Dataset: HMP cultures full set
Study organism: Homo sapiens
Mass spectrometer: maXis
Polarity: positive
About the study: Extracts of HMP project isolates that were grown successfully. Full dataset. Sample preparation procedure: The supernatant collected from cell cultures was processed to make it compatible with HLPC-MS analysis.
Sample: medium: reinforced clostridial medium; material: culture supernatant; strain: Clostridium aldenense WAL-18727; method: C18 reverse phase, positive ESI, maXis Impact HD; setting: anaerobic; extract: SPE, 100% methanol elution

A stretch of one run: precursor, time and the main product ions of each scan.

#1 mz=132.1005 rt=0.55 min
above 30% of base peak:
86.094	132.100
5-30%:
103.053

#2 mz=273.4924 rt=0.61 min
above 30% of base peak:
84.075	86.094	129.099
5-30%:
84.086	86.058	110.072	130.087	136.075	157.130	173.088

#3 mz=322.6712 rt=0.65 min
above 30% of base peak:
86.058	86.095	143.116
5-30%:
116.072	141.065	143.081	171.110	175.118	238.121	304.161

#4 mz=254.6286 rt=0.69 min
above 30% of base peak:
84.043	84.079	110.071	227.114
5-30%:
86.097	96.042	169.041	195.115	199.114	210.115

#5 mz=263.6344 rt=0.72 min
above 30% of base peak:
84.043	86.095	110.070	227.114
5-30%:
102.053	141.065	169.060	199.112	209.102	228.116

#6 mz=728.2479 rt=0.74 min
above 30% of base peak:
129.100	130.047	147.076	262.097	272.124	679.262	679.756	680.255
5-30%:
84.079	199.075

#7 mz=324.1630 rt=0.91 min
above 30% of base peak:
164.091	210.089	229.153	272.136	292.164	301.158
5-30%:
178.088	183.146	200.149	269.159

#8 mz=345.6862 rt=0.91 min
above 30% of base peak:
86.095	116.069	130.085
5-30%:
84.082	128.106	129.100	187.145	201.122	217.085	262.140

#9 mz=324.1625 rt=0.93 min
above 30% of base peak:
164.090	200.150	210.089	229.154	272.135	292.165
5-30%:
183.148	195.080	213.084	269.157

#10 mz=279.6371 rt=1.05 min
above 30% of base peak:
136.075
5-30%:
84.079	86.099	91.050	105.035	120.076	166.081	189.100	197.106	235.116

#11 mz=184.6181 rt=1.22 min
above 30% of base peak:
110.071
5-30%:
84.958	86.092	125.069	138.052	138.069	158.989	163.946	169.055	170.032

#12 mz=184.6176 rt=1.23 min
above 30% of base peak:
86.094	110.071
5-30%:
85.086	97.965	132.977	136.048	138.063	141.961	160.968	169.080

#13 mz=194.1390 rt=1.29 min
above 30% of base peak:
86.091	109.925	112.084	120.039	138.060	153.068	175.119	185.110
5-30%:
120.085	124.111

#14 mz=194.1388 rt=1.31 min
above 30% of base peak:
86.095	90.945	95.057	110.965	115.090	135.039	158.090
5-30%:
82.068	132.098	143.081

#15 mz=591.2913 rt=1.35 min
above 30% of base peak:
332.149	591.291
5-30%:
110.069	138.058	178.132	185.091	223.150	268.125	411.720	582.289

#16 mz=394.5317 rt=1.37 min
above 30% of base peak:
84.043	102.056	110.069	148.060	223.156	376.190
5-30%:
130.049	138.066	178.133	251.148

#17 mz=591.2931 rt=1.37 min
above 30% of base peak:
223.154	591.295
5-30%:
110.072	178.131	224.160	251.148	332.142	333.145	474.246	517.770

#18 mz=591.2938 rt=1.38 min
above 30% of base peak:
185.093	332.146	474.252	591.291
5-30%:
110.069	129.101	178.129	223.153	251.157	517.771

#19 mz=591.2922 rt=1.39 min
above 30% of base peak:
110.071	332.149	591.294
5-30%:
178.129	223.151	361.194	474.241	478.186	517.756	561.880

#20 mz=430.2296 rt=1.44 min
above 30% of base peak:
302.170
5-30%:
86.060	86.094	171.078	185.090	197.127	215.134	217.118	296.186	303.172

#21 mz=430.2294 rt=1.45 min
above 30% of base peak:
302.170
5-30%:
86.058	101.069	143.080	169.133	171.075	303.173
below 5%:
143.115	217.120	327.137

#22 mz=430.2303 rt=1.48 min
above 30% of base peak:
302.171
5-30%:
86.058	143.080	171.074	197.126	254.150	272.159	303.172	329.189	428.250

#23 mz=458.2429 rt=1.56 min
above 30% of base peak:
86.095	203.102	217.120	261.120
5-30%:
84.079	169.131	197.127	214.154	405.709	456.258

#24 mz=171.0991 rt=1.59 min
above 30% of base peak:
171.099
5-30%:
86.066	98.060

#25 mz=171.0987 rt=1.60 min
above 30% of base peak:
171.098
5-30%:
84.963	92.055	131.949	132.004	143.997	148.018
below 5%:
115.961	143.117

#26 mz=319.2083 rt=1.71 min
above 30% of base peak:
171.098
5-30%:
86.096	148.063	172.101	173.126	201.087
below 5%:
129.108	174.128	174.144	231.072

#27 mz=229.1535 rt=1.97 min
above 30% of base peak:
229.152
5-30%:
97.967	111.069	125.070	128.950	150.966	181.098	183.000	186.958	201.004

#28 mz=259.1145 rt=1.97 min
above 30% of base peak:
259.114
5-30%:
76.037	84.080	85.064	88.038	99.046	147.092	173.129	198.027	236.134

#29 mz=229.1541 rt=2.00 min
above 30% of base peak:
229.154
5-30%:
87.061	125.069	153.951	163.940	172.002	181.097	181.950	183.028	204.974

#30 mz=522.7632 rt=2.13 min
above 30% of base peak:
86.095	332.144
5-30%:
84.079	129.101	148.059	185.091	235.091	242.148	356.189	522.763
